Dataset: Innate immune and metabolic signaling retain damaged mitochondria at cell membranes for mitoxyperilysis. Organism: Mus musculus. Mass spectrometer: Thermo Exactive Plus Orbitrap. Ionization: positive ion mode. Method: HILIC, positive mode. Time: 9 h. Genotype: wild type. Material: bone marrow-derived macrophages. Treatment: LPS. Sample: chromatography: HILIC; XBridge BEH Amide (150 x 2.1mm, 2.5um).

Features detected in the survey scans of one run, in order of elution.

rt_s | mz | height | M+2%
71 | 99.079 | 1.2e6 | -
71 | 419.314 | 1.1e6 | -
71 | 142.061 | 4.1e5 | -
71 | 271.205 | 2.6e5 | -
73 | 83.024 | 6.6e5 | -
75 | 150.102 | 2.2e6 | -
75 | 243.174 | 5.6e5 | -
75 | 149.023 | 3.7e5 | -
75 | 180.113 | 2.4e5 | -
77 | 100.039 | 2.7e6 | -
77 | 156.077 | 1.7e6 | -
77 | 265.252 | 1.2e6 | -
77 | 95.060 | 1.1e6 | -
77 | 153.077 | 7.4e5 | -
77 | 270.250 | 6.9e5 | -
77 | 66.034 | 6.8e5 | -
77 | 170.096 | 4.5e5 | -
77 | 135.117 | 3.1e5 | -
80 | 74.113 | 9.6e5 | -
82 | 238.227 | 3.2e6 | -
82 | 206.165 | 2.9e6 | -
82 | 130.159 | 2.6e6 | -
82 | 115.123 | 2.3e6 | -
82 | 196.181 | 2.2e6 | -
82 | 211.180 | 2.1e6 | -
82 | 213.196 | 2.1e6 | -
82 | 173.201 | 2.1e6 | -
82 | 264.243 | 2.1e6 | -
82 | 184.181 | 1.8e6 | -
82 | 153.138 | 1.8e6 | -
82 | 223.216 | 1.8e6 | -
82 | 225.232 | 1.6e6 | -
82 | 197.201 | 1.6e6 | -
82 | 75.093 | 1.4e6 | -
82 | 103.131 | 1.4e6 | -
82 | 155.154 | 1.3e6 | -
82 | 170.154 | 1.3e6 | -
82 | 290.258 | 1.2e6 | -
82 | 279.253 | 1.1e6 | -
82 | 198.185 | 1.0e6 | -
